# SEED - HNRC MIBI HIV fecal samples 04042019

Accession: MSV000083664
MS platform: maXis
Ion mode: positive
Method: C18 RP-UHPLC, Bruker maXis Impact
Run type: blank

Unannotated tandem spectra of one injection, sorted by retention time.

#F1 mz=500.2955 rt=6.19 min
strong (>30%): 500.2946
medium (5-30%): 497.7854 133.0865 89.0612
weak (<5%): 498.2929 437.2327 331.1712 259.0916 209.1162 177.1136 144.0796

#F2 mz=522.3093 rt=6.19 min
strong (>30%): 522.3090
medium (5-30%): 509.2710
weak (<5%): 495.2628 349.1822 147.0815 133.0859 128.9534 89.0589 80.9484

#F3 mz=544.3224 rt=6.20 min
strong (>30%): 544.3213
weak (<5%): 541.3229 437.2406 177.1143 147.0802 89.0609

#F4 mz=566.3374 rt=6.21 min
strong (>30%): 566.3331
medium (5-30%): 133.0854
weak (<5%): 177.1130 155.0983 89.0600

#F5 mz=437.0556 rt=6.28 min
strong (>30%): 437.0549 435.0562 162.9510
medium (5-30%): 316.1870 306.9927 305.9908 304.9931 303.9824 274.1153 273.1118 164.9473 148.0754 144.0551 130.0645
weak (<5%): 317.1917 316.9976 294.0048 248.9754 198.0677 172.0905 119.0610 80.9509

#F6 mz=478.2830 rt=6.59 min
strong (>30%): 478.2826
medium (5-30%): 475.2747 121.0659
weak (<5%): 475.7762 463.2523 451.2312 419.2269 407.2040 375.2013 363.1779 287.1479 271.1518 233.1909 177.1139 171.0639 165.0916 163.1116 150.0690 147.0798 133.0869 102.0698 89.0620

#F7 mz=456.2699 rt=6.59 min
strong (>30%): 456.2689
medium (5-30%): 453.7607 453.2603 121.0647
weak (<5%): 454.2608 451.2379 419.2292 407.2035 375.1981 287.1479 277.2183 271.1493 233.1915 186.0840 177.1123 171.0643 165.0910 147.0803 135.0801 133.0867 91.0526 89.0605

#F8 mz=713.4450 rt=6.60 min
strong (>30%): 713.4453

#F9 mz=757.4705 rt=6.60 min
strong (>30%): 757.4715

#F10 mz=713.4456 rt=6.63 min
strong (>30%): 713.4451

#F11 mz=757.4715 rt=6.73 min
strong (>30%): 757.4717

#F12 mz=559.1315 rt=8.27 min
strong (>30%): 559.1312
medium (5-30%): 358.0788 355.0687 301.2160 285.0151 225.0615 224.0638 223.0656
weak (<5%): 357.0614

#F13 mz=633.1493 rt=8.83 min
strong (>30%): 633.1489
medium (5-30%): 357.0683 356.0709
weak (<5%): 431.0857 373.0988 361.0312 359.0280 358.0673 355.0708 302.0659 301.0601 299.0604 287.0072 285.0124 283.0467 281.0539 268.9981 268.0006 266.9970 226.0440 224.0646 223.0640

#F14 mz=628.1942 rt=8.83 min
strong (>30%): 355.0699 299.0627 285.0086 223.0638
medium (5-30%): 625.3928 429.0976 373.0849 371.0986 360.0345 359.0320 357.0701 356.0701 341.0206 300.0564 286.0094 283.0463 281.0508 266.9993 225.0428 224.0626 207.0319 149.0453

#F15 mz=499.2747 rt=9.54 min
strong (>30%): 499.2751
medium (5-30%): 184.8895 90.9750

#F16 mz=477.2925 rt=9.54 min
strong (>30%): 309.1054 253.0428
medium (5-30%): 366.1688 365.1685 363.1718 310.1104 254.0437 251.0458 242.8486 185.8917 184.8891 147.1168 80.9489

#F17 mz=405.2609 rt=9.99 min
strong (>30%): 405.2614
medium (5-30%): 184.8877
weak (<5%): 403.2601 293.1359 80.9492

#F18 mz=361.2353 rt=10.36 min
strong (>30%): 361.2335
medium (5-30%): 359.2251 184.8910

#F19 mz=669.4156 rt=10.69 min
strong (>30%): 669.4203
medium (5-30%): 240.8554 226.9539 216.9221 206.8934 196.8619

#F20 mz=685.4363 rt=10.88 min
strong (>30%): 685.4360
weak (<5%): 216.9212

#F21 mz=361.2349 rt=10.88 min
strong (>30%): 361.2343
medium (5-30%): 249.1086

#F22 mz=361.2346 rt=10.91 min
strong (>30%): 361.2348
weak (<5%): 359.2152

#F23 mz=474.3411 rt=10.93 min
strong (>30%): 474.3398
medium (5-30%): 471.3335 209.0492 208.0437
weak (<5%): 132.9877 82.9429 80.9496
